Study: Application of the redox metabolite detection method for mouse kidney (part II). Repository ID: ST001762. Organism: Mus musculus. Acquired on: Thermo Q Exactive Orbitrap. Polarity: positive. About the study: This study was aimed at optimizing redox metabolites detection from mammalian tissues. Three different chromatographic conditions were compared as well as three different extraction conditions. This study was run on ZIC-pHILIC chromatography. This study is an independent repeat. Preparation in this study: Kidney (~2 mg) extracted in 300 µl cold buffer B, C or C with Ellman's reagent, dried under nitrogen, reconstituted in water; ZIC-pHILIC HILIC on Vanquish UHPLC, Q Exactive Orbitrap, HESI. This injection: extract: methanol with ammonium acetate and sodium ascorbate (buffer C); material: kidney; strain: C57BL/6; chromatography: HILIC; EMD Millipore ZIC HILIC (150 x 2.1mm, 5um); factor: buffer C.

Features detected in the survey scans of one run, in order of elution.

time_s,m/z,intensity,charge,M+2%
847,881.940,1.3e5,-,-
847,199.131,1.2e5,-,-
847,779.884,1.2e5,-,-
847,363.046,9.3e4,-,-
847,209.075,9.1e4,-,-
847,793.794,8.2e4,-,-
849,714.560,5.1e5,-,-
849,177.102,3.5e5,-,-
849,991.742,3.2e5,-,-
849,991.492,3.2e5,2,-
849,933.581,2.7e5,1,-
849,881.493,2.7e5,-,-
849,933.640,2.4e5,1,-
849,755.712,2.2e5,-,-
849,793.445,2.1e5,-,-
849,835.207,2.0e5,-,-
849,318.213,1.8e5,-,-
849,835.259,1.7e5,-,-
849,650.976,1.6e5,-,-
849,793.646,1.5e5,-,-
849,148.110,1.4e5,-,-
849,881.326,1.1e5,-,-
849,651.129,1.0e5,-,-
849,793.748,9.8e4,-,-
849,857.269,8.6e4,-,-
849,203.070,8.3e4,-,-
850,933.463,3.1e5,-,-
850,755.949,1.9e5,-,-
850,993.117,1.3e5,-,-
850,835.416,1.2e5,-,-
850,147.119,1.1e5,-,-
850,709.971,8.2e4,-,-
852,933.522,3.4e5,1,-
852,705.140,3.1e5,-,-
852,769.243,1.6e5,-,-
852,651.053,1.5e5,-,-
852,881.882,1.4e5,-,-
852,769.061,1.3e5,-,-
852,704.889,1.2e5,-,-
852,993.239,1.0e5,-,-
852,650.820,7.9e4,-,-
853,793.498,1.8e5,-,-
853,721.542,1.3e5,-,-
853,755.900,1.2e5,-,-
853,721.405,1.1e5,-,-
853,147.119,8.1e4,-,-
856,933.818,1.3e5,-,-
856,881.381,1.0e5,-,-
856,992.054,9.6e4,-,-
856,247.178,8.6e4,-,-
858,123.594,2.8e5,-,-
858,704.972,1.4e5,3,-
858,835.468,1.2e5,-,-
858,934.699,8.9e4,-,-
862,933.757,1.1e5,-,-
864,705.223,2.6e5,-,-
864,881.827,1.2e5,-,-
865,755.758,1.2e5,-,-
865,845.966,8.3e4,-,-
867,991.429,1.8e5,-,-
868,218.186,2.8e5,-,-
868,991.744,1.7e5,-,-
868,162.907,1.2e5,-,-
871,137.071,1.3e6,1,-
873,255.097,1.1e6,1,-
874,175.108,1.2e5,-,-
874,991.931,1.1e5,-,-
879,175.111,3.3e5,-,-
880,116.071,1.5e5,-,-
882,158.092,2.0e5,-,-
883,197.101,4.9e5,-,-
883,184.124,1.5e5,-,-
885,175.111,3.6e5,-,-
885,70.065,1.5e5,-,-
885,175.057,9.0e4,-,-
886,176.116,7.4e5,1,-
886,130.097,1.7e5,-,-
886,175.129,1.5e5,-,-
888,219.083,1.9e5,-,-
888,175.182,8.3e4,-,-
889,175.125,1.9e5,-,-
889,175.131,7.8e4,-,-
894,991.492,9.6e4,-,-
894,881.939,8.6e4,-,-
897,175.113,2.4e5,-,-
907,184.889,1.1e5,-,-
907,252.163,8.2e4,2,-
912,881.605,8.2e4,-,-
913,991.554,7.9e4,-,-
915,933.582,1.1e5,-,-
916,933.405,1.1e5,-,-
922,189.135,2.6e5,-,-
927,339.264,2.9e5,1,-
1008,120.102,5.0e5,-,-
1033,275.207,9.6e4,-,-
1050,351.937,2.7e5,1,-
1066,181.939,1.0e5,-,-
1074,311.945,1.5e5,-,-
1080,143.040,2.7e5,-,-
1080,250.994,8.0e4,-,-
1086,346.982,1.7e5,1,-
1086,352.921,9.3e4,-,-
1089,257.967,1.3e5,-,-
1089,197.017,1.2e5,-,-
1090,378.900,9.9e4,-,-
1092,375.937,8.6e4,-,-
1099,174.001,2.5e5,-,-
1104,233.967,3.2e5,-,-
1104,273.960,2.8e5,-,-
1104,198.001,1.6e5,-,-
1104,297.960,9.0e4,-,-
1115,418.893,1.2e5,-,-
1117,274.944,2.4e5,-,-
1117,234.181,1.8e5,-,-
1118,374.903,2.8e5,-,-
1120,296.926,3.1e5,-,-
1120,155.990,1.0e5,-,-
1121,422.864,1.1e5,-,-
1130,165.087,1.2e5,-,-
1139,136.950,1.3e5,-,-
1139,378.874,8.8e4,-,-
1141,196.967,1.4e5,-,-
1142,340.916,9.9e4,-,-
1144,162.929,3.0e5,-,-
1147,202.921,3.9e5,-,-
1147,362.898,2.0e5,-,-
1147,186.944,1.5e5,-,-
1147,366.869,8.0e4,-,-
1148,218.949,2.0e5,-,-
1150,268.893,3.0e5,-,-
1150,226.936,1.2e5,-,-
1150,186.912,1.0e5,-,-
1150,226.904,9.6e4,-,-
1150,284.920,9.2e4,-,-
1151,308.885,2.7e5,-,-
1151,414.850,1.6e5,-,-
1151,250.051,1.3e5,-,-
1153,374.857,2.2e5,-,-
1153,546.793,1.4e5,-,-
1153,292.908,1.0e5,-,-
1153,306.902,9.4e4,-,-
1154,480.822,1.3e5,-,-
1156,312.907,1.1e5,-,-
1159,484.844,1.0e5,-,-
1159,128.947,8.5e4,-,-
1160,378.879,1.3e5,-,-
1160,286.928,1.1e5,-,-
1160,444.851,9.6e4,-,-
1160,584.799,9.3e4,-,-
1166,128.948,1.6e5,-,-
1168,824.767,1.2e5,-,-
1168,531.815,9.8e4,-,-
1168,888.741,8.1e4,-,-
1169,128.948,2.8e5,-,-
1169,643.838,2.0e5,-,-
1169,605.792,1.4e5,-,-
1169,815.749,1.0e5,-,-
1171,541.820,1.8e5,-,-
1171,718.803,1.7e5,-,-
1171,316.188,1.5e5,-,-
1172,939.748,9.4e4,-,-
1172,870.703,8.0e4,-,-
1174,928.758,2.0e5,-,-
1174,729.794,1.5e5,-,-
1174,645.811,1.2e5,-,-
1174,954.685,1.1e5,-,-
1175,855.767,1.5e5,-,-
1175,212.033,1.4e5,-,-
1175,314.902,1.3e5,-,-
1175,603.820,1.2e5,-,-
1175,711.756,9.3e4,-,-
1175,932.704,8.4e4,-,-
1175,256.059,8.1e4,-,-
1177,486.864,5.7e5,-,-
1177,530.829,5.4e5,-,-
1177,508.847,5.4e5,1,-
1177,614.811,5.1e5,-,-
1177,676.811,5.1e5,1,-
1177,654.829,4.9e5,-,-
1177,140.971,4.3e5,-,-
1177,234.077,3.6e5,-,-
1177,632.847,3.4e5,-,-
1177,128.949,3.3e5,-,-
1177,804.758,2.8e5,-,-
1177,906.777,2.3e5,-,-
1177,780.803,2.2e5,-,-
1177,696.821,2.0e5,-,-
1177,844.776,1.8e5,-,-
1177,769.812,1.7e5,1,-
1177,634.820,1.7e5,-,-
1177,206.943,1.7e5,-,-
1177,674.839,1.6e5,-,-
1177,917.767,1.2e5,-,-
1177,866.758,1.1e5,-,-
1177,948.768,1.1e5,-,-
1177,908.748,9.5e4,-,-
1177,610.866,9.2e4,-,-
1177,590.856,7.9e4,-,-
1178,698.793,4.7e5,-,-
1178,592.802,3.3e5,-,-
